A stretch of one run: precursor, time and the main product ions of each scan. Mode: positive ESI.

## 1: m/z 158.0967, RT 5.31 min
s [above 30% of base peak]	158.0967 90.9767
m [10-30%]	117.9595
w [below 10%]	102.0910

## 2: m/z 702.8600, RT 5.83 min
s [above 30% of base peak]	226.9517 90.9768 158.9641
m [10-30%]	362.9272
w [below 10%]	184.0734 421.6541 524.1039 424.9295 81.0891

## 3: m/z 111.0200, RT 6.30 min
s [above 30% of base peak]	87.0042 70.9582 88.0043 70.9421
m [10-30%]	97.0096 69.9343 77.9990 88.9684 88.9524
w [below 10%]	89.0020 96.0093 55.9349 72.9374 90.9476 98.0074

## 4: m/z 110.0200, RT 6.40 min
s [above 30% of base peak]	87.0041
m [10-30%]	77.9989 69.9343
w [below 10%]	88.0043 96.0093 72.9374 97.0096

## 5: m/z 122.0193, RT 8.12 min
s [above 30% of base peak]	122.0193
m [10-30%]	97.0077 72.9374
w [below 10%]	90.9477 62.9295 84.9600 99.0032 78.9971 60.9869 104.0088 116.9662 80.9452 120.0235 80.9927 99.9482 107.0734 80.9404 80.9301

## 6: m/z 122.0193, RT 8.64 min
s [above 30% of base peak]	122.0192
m [10-30%]	97.0077
w [below 10%]	72.9375 99.0033 78.9972 84.9598 104.0086 60.9869 62.9296 116.9660 80.9452 100.0244 107.0731 80.9928

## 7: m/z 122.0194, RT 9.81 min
s [above 30% of base peak]	122.0193
m [10-30%]	97.0077
w [below 10%]	78.9973 84.9599 99.0033 104.0087 116.9662 107.0731 100.0242 62.9296 72.9373 60.9870 90.9480 119.0774 96.0444

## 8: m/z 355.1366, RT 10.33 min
s [above 30% of base peak]	355.1369 113.9639
w [below 10%]	131.9745 95.0161 308.8087 72.9376 71.0862

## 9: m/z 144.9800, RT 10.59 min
s [above 30% of base peak]	121.9662
m [10-30%]	62.9295 103.9556
w [below 10%]	144.9823

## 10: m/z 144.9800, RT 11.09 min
s [above 30% of base peak]	121.9663
m [10-30%]	62.9295 103.9557
w [below 10%]	144.9827 120.9654

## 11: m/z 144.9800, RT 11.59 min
s [above 30% of base peak]	121.9663
m [10-30%]	62.9296 103.9557
w [below 10%]	144.9826

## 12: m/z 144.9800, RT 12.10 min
s [above 30% of base peak]	121.9662
m [10-30%]	62.9295 103.9557
w [below 10%]	144.9821

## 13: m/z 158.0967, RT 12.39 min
s [above 30% of base peak]	158.0965
m [10-30%]	117.9594
w [below 10%]	102.0912 152.9735 68.9149

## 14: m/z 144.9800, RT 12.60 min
s [above 30% of base peak]	121.9662
m [10-30%]	62.9295 103.9556

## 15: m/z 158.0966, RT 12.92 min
s [above 30% of base peak]	158.0965
m [10-30%]	90.9766
w [below 10%]	102.0916 117.9596 122.1603 66.0047

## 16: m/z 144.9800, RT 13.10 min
s [above 30% of base peak]	121.9662
m [10-30%]	62.9295 103.9557
w [below 10%]	144.9824

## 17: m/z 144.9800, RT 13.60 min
s [above 30% of base peak]	121.9662
m [10-30%]	62.9295 103.9556
w [below 10%]	144.9821

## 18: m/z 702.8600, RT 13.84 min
s [above 30% of base peak]	226.9518 158.9641 90.9767
m [10-30%]	362.9289
w [below 10%]	157.9614 99.1171 55.9178

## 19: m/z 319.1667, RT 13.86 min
s [above 30% of base peak]	319.1665
m [10-30%]	90.9766 64.9780
w [below 10%]	165.1065 91.9977 62.9635

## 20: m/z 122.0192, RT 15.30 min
s [above 30% of base peak]	122.0192 72.9374
m [10-30%]	97.0076 90.9477
w [below 10%]	62.9295 78.9972 116.9661 113.9634 99.0033 84.9597 104.0085 80.9452 60.9869 99.9481 80.9305 108.9582 71.9296 55.9348 107.0731 115.9430

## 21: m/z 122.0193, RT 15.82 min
s [above 30% of base peak]	122.0193
m [10-30%]	97.0077 72.9375
w [below 10%]	78.9972 62.9294 90.9477 84.9598 104.0084 99.0032 116.9664 60.9869 107.0725 113.9640 80.9303 80.9451 120.0238 100.0241 80.9926 102.9698

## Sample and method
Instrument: Q Exactive
Sample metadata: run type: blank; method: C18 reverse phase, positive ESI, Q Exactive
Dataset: ABX 3D Mouse Plates 17-21
